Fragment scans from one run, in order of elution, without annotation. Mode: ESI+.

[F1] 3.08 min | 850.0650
160.043 0.31 | 186.090 0.22 | 232.929 0.23 | 241.082 0.27 | 255.153 0.24 | 353.114 0.28 | 675.990 0.22 | 807.998 1.00 | 808.984 0.21 | 850.060 0.57

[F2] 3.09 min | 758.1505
192.011 0.26 | 230.143 1.00 | 284.060 0.40 | 291.032 0.30 | 309.130 0.20 | 353.113 0.22 | 383.051 0.20 | 428.110 0.18 | 636.175 0.20 | 672.171 0.18

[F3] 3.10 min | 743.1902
192.033 0.57 | 210.046 0.34 | 273.055 0.66 | 353.118 1.00 | 450.191 0.38 | 503.200 0.40 | 507.173 0.39 | 541.139 0.40 | 582.162 0.34 | 655.200 0.40

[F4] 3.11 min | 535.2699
160.041 0.44 | 192.085 0.13 | 221.050 0.13 | 290.001 0.12 | 309.084 0.12 | 309.120 0.54 | 310.125 0.31 | 353.119 1.00 | 354.108 0.13 | 355.122 0.36

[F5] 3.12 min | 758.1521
192.011 0.65 | 230.142 1.00 | 231.147 0.32 | 284.063 0.77 | 289.028 0.34 | 291.033 0.29 | 307.038 0.52 | 309.125 0.41 | 365.050 0.44 | 636.169 0.41

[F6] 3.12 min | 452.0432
168.973 1.00 | 185.991 0.71 | 230.137 0.75 | 256.074 0.56 | 260.026 0.87 | 261.037 0.56 | 270.041 0.56 | 305.025 0.62 | 320.018 0.61 | 365.044 0.90

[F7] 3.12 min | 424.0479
174.052 0.18 | 185.003 0.21 | 189.951 0.18 | 219.045 0.18 | 224.997 0.32 | 255.047 0.20 | 256.064 0.69 | 284.058 1.00 | 285.066 0.30 | 318.051 0.39

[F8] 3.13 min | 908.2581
160.043 0.35 | 230.144 0.13 | 284.059 0.13 | 307.037 0.22 | 309.123 0.38 | 353.117 1.00 | 514.191 0.14 | 592.184 0.14 | 759.148 0.16 | 854.785 0.13

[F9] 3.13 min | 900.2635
174.059 0.27 | 192.031 0.23 | 263.126 0.26 | 273.055 0.23 | 309.130 0.86 | 353.124 1.00 | 354.111 0.31 | 408.144 0.31 | 503.207 0.29 | 743.183 0.87

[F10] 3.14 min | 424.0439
160.045 0.21 | 256.065 0.41 | 273.055 0.29 | 284.059 1.00 | 285.123 0.29 | 301.116 0.22 | 309.124 0.22 | 335.106 0.21 | 361.052 0.24 | 422.116 0.21

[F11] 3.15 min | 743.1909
133.087 0.39 | 192.031 0.25 | 353.116 0.52 | 354.119 0.35 | 391.074 0.25 | 531.615 0.23 | 655.199 0.29 | 723.436 0.30 | 740.471 1.00 | 741.482 0.27

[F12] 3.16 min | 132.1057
86.096 0.39 | 87.097 0.02 | 100.014 0.18 | 113.966 0.20 | 114.968 0.21 | 132.103 1.00

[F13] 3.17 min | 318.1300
173.075 0.10 | 191.988 0.11 | 201.046 1.00 | 219.057 0.30 | 245.070 0.95 | 246.076 0.19 | 254.189 0.10 | 254.954 0.09 | 273.068 0.27 | 274.073 0.12

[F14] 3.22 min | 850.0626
248.930 0.22 | 331.023 0.22 | 513.284 0.21 | 645.351 0.25 | 790.378 0.30 | 807.996 1.00 | 808.076 0.36 | 829.569 0.43 | 842.971 0.22 | 850.052 0.47

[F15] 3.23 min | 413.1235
201.047 0.16 | 219.058 1.00 | 220.060 0.21 | 231.899 0.12 | 275.096 0.18 | 288.026 0.12 | 299.803 0.11 | 306.040 0.11 | 377.095 0.92 | 378.096 0.37

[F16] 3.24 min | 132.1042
86.100 0.50 | 113.961 0.13 | 114.958 0.34 | 116.976 0.10 | 132.105 1.00

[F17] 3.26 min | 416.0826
89.059 0.24 | 96.053 0.25 | 173.997 0.45 | 178.977 0.21 | 187.980 0.31 | 223.093 0.21 | 249.993 0.28 | 257.170 0.23 | 286.036 0.23 | 288.024 1.00

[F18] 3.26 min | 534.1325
227.087 0.19 | 256.082 0.19 | 261.017 0.24 | 316.823 0.21 | 372.102 0.26 | 408.147 0.24 | 436.928 0.23 | 488.112 0.63 | 489.117 0.24 | 534.128 1.00

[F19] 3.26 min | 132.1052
86.099 0.31 | 87.100 0.18 | 115.966 0.15 | 132.105 1.00

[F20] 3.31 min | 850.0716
81.071 0.26 | 169.128 0.31 | 227.105 0.32 | 360.117 0.24 | 653.297 0.27 | 675.995 0.45 | 713.142 0.28 | 798.265 0.31 | 808.002 1.00 | 808.999 0.51

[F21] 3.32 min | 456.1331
122.029 0.13 | 160.042 1.00 | 161.055 0.09 | 162.037 0.07 | 176.071 0.18 | 217.067 0.07 | 279.077 0.09 | 297.091 0.58 | 298.094 0.06 | 335.107 0.10

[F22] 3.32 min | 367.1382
100.041 0.30 | 128.055 0.28 | 136.069 0.36 | 151.946 0.28 | 174.057 0.60 | 176.063 0.26 | 197.129 0.26 | 313.915 0.26 | 323.153 0.34 | 367.133 1.00

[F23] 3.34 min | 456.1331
122.029 0.10 | 148.076 0.05 | 160.044 1.00 | 176.069 0.14 | 217.064 0.13 | 220.044 0.11 | 279.078 0.07 | 297.091 0.38 | 335.105 0.07 | 422.804 0.06

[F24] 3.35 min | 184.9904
114.957 0.32 | 115.966 0.28 | 127.037 0.31 | 132.969 0.71 | 134.972 0.36 | 139.992 0.21 | 146.960 0.24 | 148.963 0.40 | 159.004 0.21 | 161.971 1.00

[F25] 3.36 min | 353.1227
128.055 0.12 | 160.042 0.60 | 161.043 0.22 | 174.059 0.22 | 174.104 0.12 | 217.067 0.20 | 261.017 0.22 | 263.119 0.17 | 309.123 1.00 | 310.137 0.17

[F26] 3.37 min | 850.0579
229.976 0.17 | 519.218 0.15 | 613.822 0.16 | 675.974 0.16 | 802.288 0.17 | 808.002 1.00 | 808.985 0.19 | 844.680 0.21 | 848.187 0.17 | 850.046 0.44

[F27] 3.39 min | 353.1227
128.053 0.21 | 160.043 0.80 | 174.059 0.65 | 217.066 0.23 | 244.086 0.15 | 261.026 0.15 | 273.089 0.21 | 309.127 1.00 | 310.135 0.27 | 353.118 0.51

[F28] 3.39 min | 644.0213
146.080 0.18 | 175.104 0.28 | 292.891 0.19 | 332.945 0.21 | 350.935 0.17 | 457.273 0.17 | 481.794 0.19 | 577.958 0.20 | 596.791 0.19 | 644.013 1.00

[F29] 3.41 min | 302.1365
133.071 0.11 | 193.100 0.15 | 202.048 0.10 | 212.959 0.07 | 217.960 0.11 | 232.903 0.08 | 257.074 1.00 | 258.072 0.06 | 279.970 0.08 | 302.134 0.74

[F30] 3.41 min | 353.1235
115.053 0.16 | 117.059 0.17 | 152.994 0.18 | 160.043 1.00 | 174.057 0.34 | 177.104 0.24 | 202.024 0.14 | 217.064 0.15 | 309.130 0.61 | 353.123 0.41

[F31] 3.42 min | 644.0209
155.076 0.22 | 183.161 0.24 | 187.107 0.24 | 380.154 0.22 | 404.140 0.25 | 440.753 0.24 | 522.286 0.30 | 542.833 0.25 | 592.944 0.24 | 644.016 1.00

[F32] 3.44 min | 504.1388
155.065 0.12 | 169.964 0.18 | 174.085 0.13 | 270.031 0.14 | 288.028 1.00 | 376.073 0.19 | 377.094 0.16 | 394.099 0.13 | 461.113 0.13 | 504.133 0.78

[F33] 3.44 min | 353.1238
160.043 0.88 | 160.071 0.30 | 174.058 0.64 | 182.998 0.30 | 227.037 0.30 | 241.036 0.41 | 261.015 0.42 | 301.034 0.30 | 309.127 1.00 | 353.121 0.86

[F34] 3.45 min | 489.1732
187.033 1.00 | 245.099 0.65 | 291.071 0.83 | 337.165 0.77 | 358.123 0.83 | 361.820 0.72 | 383.996 0.72 | 421.786 0.89 | 423.192 0.74 | 485.283 0.67

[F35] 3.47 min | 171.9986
113.093 0.20 | 115.078 0.18 | 130.968 0.45 | 144.099 0.20 | 148.980 1.00 | 149.941 0.20 | 150.015 0.21

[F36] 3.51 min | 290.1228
107.088 0.17 | 163.109 0.15 | 197.058 1.00 | 198.053 0.24 | 229.139 0.18 | 243.032 0.22 | 255.082 0.41 | 263.058 0.15 | 272.103 0.54 | 288.251 0.24

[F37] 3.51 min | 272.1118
187.095 0.63 | 208.881 0.54 | 213.112 0.79 | 225.078 1.00 | 227.031 0.40 | 256.087 0.57 | 258.917 0.22 | 270.091 0.38

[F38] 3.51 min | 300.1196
99.068 0.35 | 131.049 0.31 | 141.968 0.36 | 159.017 0.27 | 191.087 0.41 | 203.063 0.29 | 240.085 0.32 | 257.251 0.25 | 275.922 0.32 | 300.119 1.00

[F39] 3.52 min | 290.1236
109.068 0.31 | 119.939 0.29 | 162.080 0.28 | 171.046 0.23 | 197.062 1.00 | 198.067 0.19 | 208.830 0.19 | 217.195 0.14 | 247.875 0.30 | 288.216 0.18

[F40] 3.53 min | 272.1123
97.992 0.11 | 134.089 0.17 | 140.074 0.15 | 157.041 0.11 | 185.135 0.13 | 207.874 0.09 | 213.017 0.12 | 245.139 0.15 | 270.278 0.11 | 272.110 1.00

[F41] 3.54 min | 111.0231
79.015 0.67 | 88.007 0.64 | 89.986 0.22 | 90.951 0.67 | 98.016 1.00 | 99.001 0.77 | 99.010 0.88 | 100.008 0.76 | 111.022 0.73

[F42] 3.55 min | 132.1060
86.097 0.43 | 99.859 0.02 | 100.040 0.10 | 111.019 0.35 | 113.965 0.22 | 117.961 0.06 | 120.023 0.11 | 125.961 0.11 | 132.103 1.00

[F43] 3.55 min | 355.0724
160.042 0.45 | 160.070 0.24 | 175.061 0.21 | 181.062 0.19 | 243.959 0.19 | 261.020 1.00 | 292.806 0.23 | 307.800 0.21 | 310.128 0.24 | 353.124 0.20

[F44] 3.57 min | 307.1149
87.051 0.27 | 114.040 0.27 | 129.056 0.24 | 145.079 0.23 | 172.045 0.19 | 187.082 0.32 | 189.069 0.65 | 200.871 0.22 | 261.103 0.20 | 307.111 1.00

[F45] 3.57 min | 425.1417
148.079 0.10 | 160.045 1.00 | 203.081 0.15 | 217.063 0.49 | 218.067 0.11 | 220.040 0.18 | 266.103 0.12 | 290.073 0.15 | 292.062 0.10 | 335.103 0.28

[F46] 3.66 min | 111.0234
81.939 1.00 | 88.000 0.93 | 91.114 0.34 | 99.017 0.82 | 100.015 0.80 | 109.106 0.22

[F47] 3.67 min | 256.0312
113.968 0.47 | 130.969 0.48 | 131.974 0.37 | 174.012 0.56 | 181.066 0.55 | 226.076 0.53 | 233.899 1.00 | 243.017 0.45 | 245.017 0.44 | 251.909 0.41

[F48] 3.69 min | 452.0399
176.071 0.40 | 196.980 0.30 | 259.969 0.73 | 273.093 0.30 | 275.991 0.36 | 277.977 1.00 | 316.030 0.34 | 319.027 0.34 | 375.022 0.30 | 376.018 0.31

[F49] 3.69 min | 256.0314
91.053 0.80 | 148.078 0.81 | 160.049 0.49 | 179.017 0.59 | 182.024 0.87 | 197.918 0.57 | 202.074 0.67 | 215.975 1.00 | 235.988 0.57 | 244.095 0.49

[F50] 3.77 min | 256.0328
116.974 1.00 | 132.972 0.96 | 183.019 0.83 | 185.878 0.86 | 191.112 0.94 | 231.934 0.86 | 232.018 0.83 | 233.903 0.88 | 239.145 0.84 | 244.092 0.82

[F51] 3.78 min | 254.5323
89.943 0.49 | 113.965 0.69 | 128.950 0.51 | 192.967 0.46 | 213.931 0.47 | 215.082 0.46 | 243.015 0.59 | 243.076 0.46 | 244.088 1.00 | 245.092 0.94

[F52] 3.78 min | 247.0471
119.920 0.50 | 181.061 0.57 | 183.039 0.44 | 197.013 0.40 | 197.059 0.42 | 206.020 0.45 | 228.098 0.45 | 233.036 1.00 | 245.034 0.53 | 245.102 0.39

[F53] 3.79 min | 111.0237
99.516 0.50 | 100.512 0.29 | 108.503 0.20 | 108.518 1.00 | 109.514 0.23

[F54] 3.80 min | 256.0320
128.950 1.00 | 131.976 0.61 | 146.960 0.65 | 163.078 0.41 | 174.022 0.52 | 181.061 0.47 | 208.877 0.39 | 224.027 0.52 | 232.737 0.43 | 244.081 0.76

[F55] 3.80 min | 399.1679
239.101 0.13 | 248.987 0.10 | 257.103 0.10 | 282.993 0.11 | 307.892 0.10 | 322.067 0.10 | 355.075 0.10 | 358.007 0.14 | 377.995 0.12 | 399.163 1.00

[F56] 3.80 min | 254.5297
131.974 0.90 | 132.978 0.56 | 183.021 0.73 | 185.029 0.79 | 207.894 0.55 | 227.077 0.62 | 235.131 0.75 | 240.083 0.60 | 243.013 0.81 | 244.086 1.00

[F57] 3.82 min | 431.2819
107.067 0.11 | 198.936 0.14 | 201.067 0.14 | 220.170 0.33 | 232.093 0.13 | 325.210 1.00 | 326.216 0.38 | 355.070 0.15 | 369.238 0.58 | 386.070 0.12

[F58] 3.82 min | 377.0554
192.877 0.59 | 197.063 0.94 | 204.879 1.00 | 205.068 0.28 | 270.057 0.78 | 273.091 0.77 | 292.988 0.89 | 319.822 0.84

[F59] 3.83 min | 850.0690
168.068 0.18 | 355.065 0.32 | 540.083 0.17 | 577.828 0.18 | 620.367 0.19 | 683.423 0.16 | 706.445 0.16 | 808.001 1.00 | 809.005 0.25 | 829.852 0.26

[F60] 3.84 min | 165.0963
120.058 0.12 | 121.100 0.32 | 122.104 0.25 | 147.076 0.11 | 165.093 1.00

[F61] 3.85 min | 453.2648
100.117 0.44 | 189.121 0.44 | 235.079 0.33 | 242.069 0.32 | 273.085 0.44 | 307.010 0.33 | 320.997 0.44 | 355.068 1.00 | 429.012 0.33 | 448.006 0.39

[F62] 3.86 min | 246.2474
89.075 0.03 | 186.010 0.03 | 188.011 0.04 | 197.018 0.03 | 206.020 0.03 | 224.022 0.07 | 224.044 0.04 | 228.236 0.11 | 233.034 0.05 | 246.244 1.00

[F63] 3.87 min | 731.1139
221.039 0.07 | 234.060 0.11 | 259.031 0.10 | 347.021 0.08 | 355.063 0.34 | 356.068 0.19 | 377.047 1.00 | 378.053 0.08 | 429.037 0.09 | 678.576 0.10

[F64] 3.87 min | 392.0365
153.096 0.19 | 226.075 0.21 | 246.103 0.19 | 260.083 0.24 | 261.016 0.18 | 272.084 0.18 | 273.095 1.00 | 355.073 0.34 | 364.020 0.18 | 392.038 0.21

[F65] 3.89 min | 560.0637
197.065 0.19 | 227.080 0.15 | 261.018 0.32 | 263.021 0.29 | 273.094 0.28 | 349.031 0.14 | 355.066 1.00 | 356.063 0.30 | 357.063 0.15 | 383.032 0.22

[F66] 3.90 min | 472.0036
203.084 0.36 | 257.096 0.42 | 315.970 0.37 | 317.016 0.37 | 355.063 0.44 | 361.026 0.38 | 362.029 0.45 | 392.030 0.81 | 442.443 0.43 | 472.003 1.00

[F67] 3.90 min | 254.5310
107.082 0.25 | 143.064 0.20 | 148.956 0.20 | 148.982 0.18 | 180.051 0.23 | 207.171 0.20 | 214.078 0.19 | 223.055 0.24 | 244.087 0.57 | 245.099 1.00

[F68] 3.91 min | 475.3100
88.045 0.17 | 107.073 0.33 | 244.092 0.25 | 334.045 0.14 | 362.019 0.14 | 369.239 1.00 | 404.889 0.17 | 426.991 0.14 | 445.009 0.18 | 448.005 0.16

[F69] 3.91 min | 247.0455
113.094 0.63 | 116.977 0.64 | 117.071 0.72 | 164.989 0.76 | 166.032 0.84 | 177.075 1.00 | 186.004 0.88 | 206.015 0.87 | 223.901 0.62 | 224.029 0.72

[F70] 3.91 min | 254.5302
128.951 0.52 | 131.973 0.83 | 152.065 0.31 | 199.210 0.35 | 202.085 0.34 | 203.031 0.50 | 228.087 0.31 | 243.012 1.00 | 244.084 0.32 | 245.091 0.76

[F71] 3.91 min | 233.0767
98.096 0.11 | 100.995 0.11 | 113.962 0.08 | 201.044 0.40 | 217.105 0.10 | 219.061 0.19 | 227.087 0.07 | 233.074 1.00

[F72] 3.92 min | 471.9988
107.068 0.28 | 166.072 0.28 | 199.960 0.24 | 299.007 0.36 | 355.057 0.27 | 366.067 0.32 | 392.032 1.00 | 408.952 0.26 | 412.387 0.25 | 443.992 0.47

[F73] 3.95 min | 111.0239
87.008 0.45 | 97.009 0.25 | 98.002 0.23 | 99.015 0.32 | 100.013 1.00 | 100.928 0.08 | 100.955 0.27 | 101.008 0.07 | 108.901 0.05 | 109.016 0.29

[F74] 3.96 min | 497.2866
93.043 0.15 | 176.064 0.15 | 261.131 0.11 | 332.749 0.15 | 353.120 0.14 | 355.059 0.13 | 392.130 0.14 | 462.801 0.14 | 471.986 0.13 | 497.289 1.00

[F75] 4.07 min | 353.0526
97.064 0.12 | 122.106 0.13 | 176.075 0.10 | 177.104 0.10 | 218.868 0.12 | 243.068 0.10 | 271.073 0.37 | 272.079 0.14 | 313.803 0.10 | 353.048 1.00

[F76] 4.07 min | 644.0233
102.113 1.00 | 172.071 0.66 | 363.205 0.83 | 394.973 0.68 | 430.308 0.76 | 493.749 0.70 | 516.771 0.67 | 527.606 0.89 | 566.884 0.63 | 615.741 0.90

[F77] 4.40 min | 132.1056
88.005 0.29 | 100.009 0.31 | 101.020 0.22 | 109.019 0.09 | 111.020 0.28 | 115.073 0.16 | 132.103 1.00

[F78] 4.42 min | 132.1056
86.100 1.00 | 113.964 0.72 | 115.970 0.38 | 132.103 0.72

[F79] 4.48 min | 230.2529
148.982 1.00 | 183.967 0.67

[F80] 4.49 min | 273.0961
115.965 0.46 | 202.082 0.49 | 208.966 0.49 | 218.059 0.45 | 226.074 0.89 | 227.084 0.75 | 244.087 0.71 | 255.083 1.00 | 256.269 0.47 | 271.073 0.49

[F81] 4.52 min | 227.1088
114.955 0.94 | 133.977 1.00 | 140.987 0.17 | 141.965 0.97 | 145.951 0.80 | 148.976 0.65 | 177.051 0.37 | 191.101 0.87

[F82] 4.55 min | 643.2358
116.070 0.15 | 160.078 0.18 | 263.125 0.18 | 309.125 1.00 | 310.128 0.25 | 311.123 0.23 | 314.928 0.13 | 333.030 0.13 | 335.106 0.23 | 597.993 0.14

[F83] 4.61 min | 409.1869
87.021 0.26 | 116.061 0.33 | 156.081 0.32 | 160.034 1.00 | 217.032 0.26 | 218.082 0.26 | 220.039 0.31 | 250.142 0.57 | 335.104 0.42 | 354.197 0.26

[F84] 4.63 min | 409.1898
132.100 0.40 | 160.047 0.37 | 172.049 0.30 | 202.018 0.36 | 216.133 0.33 | 219.060 0.35 | 289.083 0.31 | 310.076 0.31 | 377.837 0.36 | 409.186 1.00

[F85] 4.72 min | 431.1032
180.054 0.18 | 181.069 0.55 | 228.092 0.17 | 231.084 0.15 | 240.094 0.15 | 255.086 0.18 | 257.094 0.42 | 273.089 0.89 | 274.097 1.00 | 275.100 0.22

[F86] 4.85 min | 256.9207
135.967 0.27 | 175.894 0.27 | 202.877 0.32 | 207.877 0.26 | 210.880 0.25 | 215.888 0.56 | 233.902 1.00 | 249.746 0.26 | 250.907 0.29 | 251.061 0.28

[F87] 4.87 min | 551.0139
95.015 0.39 | 145.968 0.41 | 230.834 0.37 | 464.804 0.40 | 504.764 0.40 | 528.009 0.59 | 528.986 1.00 | 529.977 0.47 | 536.994 0.49 | 539.020 0.37

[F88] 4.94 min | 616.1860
155.007 0.05 | 166.050 0.07 | 303.918 0.06 | 465.988 0.09 | 498.151 0.33 | 557.164 0.44 | 557.229 0.09 | 558.163 0.15 | 597.793 0.06 | 616.181 1.00

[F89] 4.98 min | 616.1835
231.065 0.03 | 239.224 0.03 | 496.135 0.03 | 498.150 0.24 | 499.150 0.08 | 556.157 0.04 | 557.162 0.31 | 558.170 0.10 | 614.181 0.09 | 616.175 1.00

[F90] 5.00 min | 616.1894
483.128 0.23 | 497.140 0.18 | 498.153 0.83 | 499.154 0.44 | 500.143 0.13 | 555.163 0.13 | 557.168 1.00 | 558.166 0.53 | 559.168 0.16 | 614.179 0.36

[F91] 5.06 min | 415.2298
107.088 0.22 | 119.088 1.00 | 129.042 0.14 | 135.095 0.19 | 155.099 0.15 | 261.218 0.17 | 274.133 0.24 | 352.840 0.17 | 352.929 0.16 | 369.366 0.17

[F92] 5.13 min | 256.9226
115.967 0.49 | 133.975 0.24 | 197.920 0.23 | 215.892 0.27 | 219.221 0.26 | 233.901 1.00 | 235.898 0.70 | 240.777 0.36 | 251.923 0.28 | 253.878 0.24

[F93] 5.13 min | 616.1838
309.329 0.14 | 485.141 0.15 | 498.150 0.17 | 528.167 0.15 | 555.134 0.19 | 557.171 0.35 | 558.169 0.27 | 572.153 0.20 | 614.157 0.38 | 616.184 1.00

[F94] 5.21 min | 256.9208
115.091 0.33 | 169.080 0.44 | 207.881 0.31 | 215.886 0.40 | 219.177 0.49 | 225.902 0.30 | 233.904 1.00 | 233.934 0.35 | 251.914 0.48 | 253.905 0.46

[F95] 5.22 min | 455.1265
99.042 0.17 | 151.991 0.20 | 160.044 1.00 | 241.010 0.17 | 317.827 0.21 | 328.011 0.17 | 335.112 0.21 | 336.115 0.21 | 371.096 0.18 | 416.095 0.49

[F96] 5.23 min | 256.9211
115.963 0.38 | 133.979 0.34 | 194.872 0.29 | 215.894 0.40 | 233.902 1.00 | 233.946 0.26 | 234.901 0.47 | 235.863 0.28 | 235.893 0.40 | 251.912 0.88

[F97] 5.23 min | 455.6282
112.953 0.10 | 160.044 1.00 | 218.061 0.11 | 241.026 0.13 | 270.851 0.12 | 297.094 0.14 | 335.100 0.11 | 398.888 0.10 | 416.093 0.36 | 417.097 0.10

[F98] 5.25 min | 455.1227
160.044 1.00 | 200.043 0.13 | 217.069 0.15 | 241.032 0.25 | 248.828 0.13 | 286.967 0.14 | 335.104 0.22 | 416.093 0.65 | 417.084 0.13 | 418.098 0.20

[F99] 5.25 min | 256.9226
95.047 0.26 | 181.069 0.21 | 228.885 0.24 | 230.873 0.27 | 233.910 0.47 | 235.868 0.22 | 239.810 0.21 | 246.910 0.25 | 249.870 0.31 | 251.909 1.00

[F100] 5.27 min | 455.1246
151.956 0.18 | 160.043 1.00 | 161.046 0.45 | 177.072 0.18 | 241.035 0.29 | 271.106 0.19 | 314.784 0.21 | 333.830 0.18 | 416.095 0.71 | 433.318 0.21

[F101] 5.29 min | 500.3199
160.043 0.14 | 161.135 0.15 | 201.159 0.25 | 276.102 0.14 | 404.366 0.14 | 460.527 0.14 | 464.277 1.00 | 465.288 0.27 | 480.716 0.14 | 482.321 0.14

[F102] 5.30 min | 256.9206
115.967 0.21 | 157.883 0.18 | 193.964 0.19 | 197.857 0.18 | 215.889 0.36 | 216.886 0.27 | 225.143 0.21 | 233.902 0.63 | 251.913 1.00 | 253.912 0.15

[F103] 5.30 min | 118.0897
117.976 0.37 | 118.091 1.00 | 118.122 0.30 | 118.363 0.05

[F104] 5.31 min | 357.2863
149.133 0.56 | 161.138 0.44 | 163.147 0.26 | 181.128 0.41 | 195.137 0.85 | 215.181 0.56 | 221.154 0.55 | 247.180 0.31 | 339.267 1.00 | 340.266 0.31

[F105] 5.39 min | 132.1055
86.098 0.66 | 91.964 0.55 | 97.007 0.12 | 112.019 1.00 | 113.960 0.69

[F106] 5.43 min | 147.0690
101.061 0.75 | 102.063 0.16 | 103.037 0.09 | 111.047 0.35 | 112.047 0.14 | 113.048 0.07 | 129.056 1.00 | 130.062 0.09 | 147.066 0.49

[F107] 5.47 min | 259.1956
101.062 0.09 | 111.047 0.14 | 113.136 0.09 | 128.937 0.04 | 129.056 1.00 | 130.064 0.04 | 147.065 0.44 | 235.899 0.04 | 237.994 0.04 | 253.911 0.04

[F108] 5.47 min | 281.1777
140.925 0.12 | 171.865 0.10 | 173.058 0.07 | 203.931 0.10 | 220.055 0.09 | 252.920 0.07 | 257.899 0.07 | 263.889 0.06 | 265.218 0.07 | 281.174 1.00

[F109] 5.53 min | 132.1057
81.941 0.07 | 86.093 0.24 | 101.011 0.20 | 111.021 0.88 | 114.962 0.15 | 116.975 0.21 | 117.963 0.19 | 127.970 0.29 | 132.104 1.00

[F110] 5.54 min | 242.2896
200.203 1.00 | 239.087 0.44

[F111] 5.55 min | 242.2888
120.971 0.07 | 182.098 0.07 | 202.949 0.07 | 242.289 1.00

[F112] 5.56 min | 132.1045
86.100 0.42 | 97.951 0.14 | 109.016 0.03 | 113.965 0.19 | 115.961 0.19 | 132.104 1.00

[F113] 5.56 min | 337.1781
175.011 1.00 | 190.876 0.54 | 201.048 0.67 | 219.061 0.77 | 271.805 0.64 | 294.890 0.72 | 301.214 0.53 | 331.893 0.48 | 335.227 0.13

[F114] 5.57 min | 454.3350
104.110 0.61 | 105.108 0.55 | 125.000 0.40 | 160.044 0.80 | 184.076 0.50 | 241.036 0.33 | 366.146 0.29 | 388.790 0.27 | 416.099 1.00 | 452.315 0.58

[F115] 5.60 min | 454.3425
104.107 0.44 | 114.042 0.47 | 160.046 0.96 | 235.026 0.45 | 370.790 0.51 | 371.841 0.52 | 373.699 0.45 | 416.098 0.76 | 416.845 0.44 | 452.312 1.00

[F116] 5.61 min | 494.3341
104.110 0.93 | 109.103 0.13 | 147.087 0.19 | 184.077 1.00 | 192.977 0.18 | 257.243 0.18 | 291.074 0.15 | 314.974 0.24 | 372.972 0.14 | 409.817 0.14

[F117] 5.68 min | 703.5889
86.095 0.18 | 168.104 0.14 | 184.075 1.00 | 264.271 0.09 | 330.790 0.08 | 424.000 0.10 | 463.652 0.15 | 621.842 0.10 | 679.868 0.09 | 687.023 0.09

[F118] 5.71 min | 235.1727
198.918 1.00 | 212.951 0.82

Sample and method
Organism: Homo sapiens
MS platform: maXis
Preparation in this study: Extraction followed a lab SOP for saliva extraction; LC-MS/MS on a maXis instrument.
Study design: Cultures of human cells and their media were analysed by LC-MS on a maXis instrument.
Material: cell culture
Method: maXis
Dataset: Human cell cultures
Tags: cell cultures, media
